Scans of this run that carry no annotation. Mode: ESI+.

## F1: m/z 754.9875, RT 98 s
strong (>30%): 496.3387 518.3226 754.9903
medium (5-30%): 184.0728 459.2477 478.3306
weak (<5%): 104.1072

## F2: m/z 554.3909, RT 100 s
strong (>30%): 496.3391
medium (5-30%): 184.0733 478.3294 554.3928
weak (<5%): 104.1077

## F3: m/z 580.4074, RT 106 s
strong (>30%): 522.3544
medium (5-30%): 184.0730 504.3443 580.4070
weak (<5%): 104.1076

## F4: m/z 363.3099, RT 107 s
strong (>30%): 195.1238 251.0397 281.1810 303.2280 363.3055
medium (5-30%): 89.0608 133.0866 133.1025 242.9781 251.0558 302.0288 303.1606 303.2111 328.2570 345.3219 346.0203
weak (<5%): 135.0801 149.0221 153.0663 284.0062 346.0002

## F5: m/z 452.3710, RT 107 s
strong (>30%): 452.3720
medium (5-30%): 279.2314 389.3434 399.3279 417.3387
weak (<5%): 81.0698 85.0294 119.0848 121.1001 173.1332 177.1585 187.1540 189.1661 235.1721 243.2145 261.2212 305.2457 329.2391 375.3343 381.3231 399.3056 435.3417 435.3633

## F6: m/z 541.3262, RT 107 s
strong (>30%): 541.3287
medium (5-30%): 104.1066 457.2003 504.3447 511.7943 523.4353
weak (<5%): 86.0991 162.9496 179.1866 184.0733 219.1725 236.9829 240.0970 245.2231 263.2325 281.2460 321.2138 339.2827 339.3007 441.2083 445.1989 445.2516 469.4114 470.4103 483.3598 487.4163 488.4162 501.2270 502.7848 504.2675 505.4267 505.4584 506.4342 523.3338 524.4476 539.5983

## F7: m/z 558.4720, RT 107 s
strong (>30%): 281.2467 299.2569 317.2689 523.4324 541.4459
medium (5-30%): 189.1637 207.1756 225.1862 245.2274 263.2336 505.4249
weak (<5%): 83.0842 95.0876 111.1188 119.0867 121.1017 123.1160 127.1077 133.1019 155.1054 155.1438 161.1282 163.1494 165.1609 179.1441 193.1611 253.2529 280.2394 363.2971 459.4121 469.4088 487.4084

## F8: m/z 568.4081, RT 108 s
strong (>30%): 510.3554
medium (5-30%): 184.0730 568.4080
weak (<5%): 492.3452 509.2614

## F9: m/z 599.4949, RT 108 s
strong (>30%): 319.1926 599.4939
medium (5-30%): 59.0626
weak (<5%): 104.1052 219.1760 364.1732 470.2201 481.3406 541.3859 564.4222 581.3533 581.4813 597.5576

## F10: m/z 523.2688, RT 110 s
strong (>30%): 184.0734 185.0763 505.3487
medium (5-30%): 104.1077 105.1106 124.9999 340.2939 521.6920
weak (<5%): 86.0975 166.0632 258.1102 446.2762

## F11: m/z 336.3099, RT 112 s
strong (>30%): 151.0959 319.2851 336.3139
medium (5-30%): 89.0611 133.0854 169.1578
weak (<5%): 301.2824

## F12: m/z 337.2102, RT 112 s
strong (>30%): 59.0632 151.0952 319.1939 320.2902 337.2149
medium (5-30%): 89.0595 152.0991 170.9958 279.0952 319.2620 335.1521
weak (<5%): 59.0851 110.9824 119.0916 124.9880 133.0869 153.0207 156.9805 185.0126 253.0800

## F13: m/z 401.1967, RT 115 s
strong (>30%): 401.1952
medium (5-30%): 319.1973 341.1820
weak (<5%): 59.0610 107.0829 123.0569 148.1203 157.0997 240.2287 261.1545 319.1759 341.0958 343.1752 348.3256 360.2240 383.3370 384.3159

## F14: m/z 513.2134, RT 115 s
strong (>30%): 457.1493 513.2161
medium (5-30%): 184.0727 185.0769 186.0772 495.3507 496.4067
weak (<5%): 104.1081 105.1110 393.1729 432.3940 460.3853 478.3950 494.3669

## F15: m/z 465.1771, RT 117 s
strong (>30%): 448.3500 465.1807
medium (5-30%): 195.0428 205.1583 207.0286 213.0533 223.0645 223.1718 224.1759 235.1502 259.0130 281.0522 283.0471 299.0752 336.2187 343.0243 357.0579 373.0987 405.3516 409.1056 412.3321 429.3478 430.3461 433.7456 447.3517 448.2366
weak (<5%): 112.9962 206.1642 208.0323 209.0298 295.2362 297.0761 331.1350 331.1554 402.3479 433.3283

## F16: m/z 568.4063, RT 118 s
strong (>30%): 510.3562
medium (5-30%): 184.0734 492.3442 568.4089
weak (<5%): 104.1076

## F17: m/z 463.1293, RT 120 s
strong (>30%): 207.0321 223.0639 281.0498 297.0828 371.1012
medium (5-30%): 149.0441 167.0602 209.0105 265.0151 266.9930 267.0082 341.0145 355.0683 429.0815 445.1198 445.3476 463.1327
weak (<5%): 59.0657 73.0484 342.0048 342.0361 359.1960 430.0825 445.1399

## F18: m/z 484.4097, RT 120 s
strong (>30%): 283.1770 284.1791 285.1812 467.3817
medium (5-30%): 89.0607 104.1084 133.0852 134.0884 135.0897 177.1125 178.1120 179.1225 196.1310 225.0610 226.0670 239.1443 283.0444 284.0540 285.0403 301.0760 319.2667 359.0744 375.0961 389.3435 413.3438 431.3449 431.3634 449.3701 467.1212 467.1390
weak (<5%): 90.0661 224.0634 241.1509 266.1707 285.2141 299.0895

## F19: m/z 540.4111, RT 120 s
strong (>30%): 482.3625 505.4232 523.4287
medium (5-30%): 459.4132 469.4012 469.4187 487.4100
weak (<5%): 104.1070 184.0741 207.1813 319.2368 345.2792 359.3017 373.3055 375.2939 445.3261 451.4010 473.2642 480.8391 489.2477 522.4376 532.3289 532.3669

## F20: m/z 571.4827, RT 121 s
strong (>30%): 133.0851 371.2289 372.2313 554.4305
medium (5-30%): 89.0607 134.0895 177.1111 178.1149 327.2045 511.2003 512.2764 513.3660
weak (<5%): 90.0625 221.1400 283.1725 455.1259 455.1542 512.3692 569.6420

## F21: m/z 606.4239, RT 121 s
strong (>30%): 548.3690 606.4195
medium (5-30%): 118.1234 184.0719 530.3530 532.3304 571.4564
weak (<5%): 104.1074 117.1021 118.0449 417.3388 532.2708 532.3099 548.3091 553.3830 571.4270 589.4349

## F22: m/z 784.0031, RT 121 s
strong (>30%): 433.1531 489.2207 506.2495 784.0013
medium (5-30%): 104.1078 279.1640 377.0933
weak (<5%): 506.2244 532.3115 532.3539

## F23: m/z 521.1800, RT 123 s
strong (>30%): 465.1812 503.4102 504.2602
medium (5-30%): 59.0647 171.1149 184.0735 213.0536 259.0146 313.1147 314.1294 391.3602 405.3708 409.1226 447.1842 448.1989 467.3817 485.3936 485.4127 503.3296 510.3468 521.1848
weak (<5%): 83.0532 84.0462 104.1061 147.0202 185.0759 195.0425 257.0566 283.1114 291.2402 337.2689 392.1322 409.1058 419.3887 443.3827 461.2565

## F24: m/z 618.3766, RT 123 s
strong (>30%): 618.3787
medium (5-30%): 88.1131
weak (<5%): 531.2765 616.4095

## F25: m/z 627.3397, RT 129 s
strong (>30%): 627.3419
medium (5-30%): 97.0764 139.1262 609.4044 610.2687
weak (<5%): 59.0623 231.1739 296.2369 301.1362 349.2022 449.3728 511.1867 560.4647 567.3522 574.4570 591.3696 592.1713 592.4581 610.4863

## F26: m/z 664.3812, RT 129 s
strong (>30%): 647.3572 664.3809
medium (5-30%): 517.2203 527.3022 535.2375
weak (<5%): 105.0692 184.0721 259.1747 265.1046 295.1193 407.2441 591.2823 591.3082 604.2925

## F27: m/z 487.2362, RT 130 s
strong (>30%): 487.2368
medium (5-30%): 217.0996 235.1087 281.0695
weak (<5%): 69.0692 151.0498 197.0163 341.3100 427.2073 431.1794 434.3769 443.3121 444.2541 452.3723 452.3845 469.2215 469.3251 470.3944 485.6895

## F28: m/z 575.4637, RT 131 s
strong (>30%): 575.4557
medium (5-30%): 149.0230 279.1599 280.1580 461.3527 557.4538
weak (<5%): 150.0271 184.0740 185.0784 185.1346 205.0820 206.0859 279.2253 305.2533 319.1756 323.2870 371.3451 389.3350 401.3440 403.3507 425.3487 427.3574 435.3528 453.1909 455.1601 461.3749 463.3401 515.2007 521.4539 539.4358 539.4607 543.3751 546.3440 557.3745 558.3346 573.6527

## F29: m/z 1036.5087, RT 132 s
strong (>30%): 531.2748 548.3018 1036.5070
medium (5-30%): 119.0853 506.3542 524.3779 546.3412 546.3578 547.3788 562.3300 873.3572 976.5612
weak (<5%): 263.1426 397.1800 487.2785 531.3157 547.2396 547.3535 548.2780 976.4915

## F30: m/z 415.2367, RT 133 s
strong (>30%): 295.1949
medium (5-30%): 119.0855 355.2173 355.2492
weak (<5%): 296.1987 313.2019

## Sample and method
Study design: Plasma from bariatric weight loss clinic patients with different glycemic status (normoglycemic, pre-diabetic, diabetic) and with or without neuropathy was profiled by untargeted metabolomics. The design allows comparing glycemic groups and neuropathy status.
Run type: pooled QC
Method: reversed-phase LC-MS positive mode QTOF
Project: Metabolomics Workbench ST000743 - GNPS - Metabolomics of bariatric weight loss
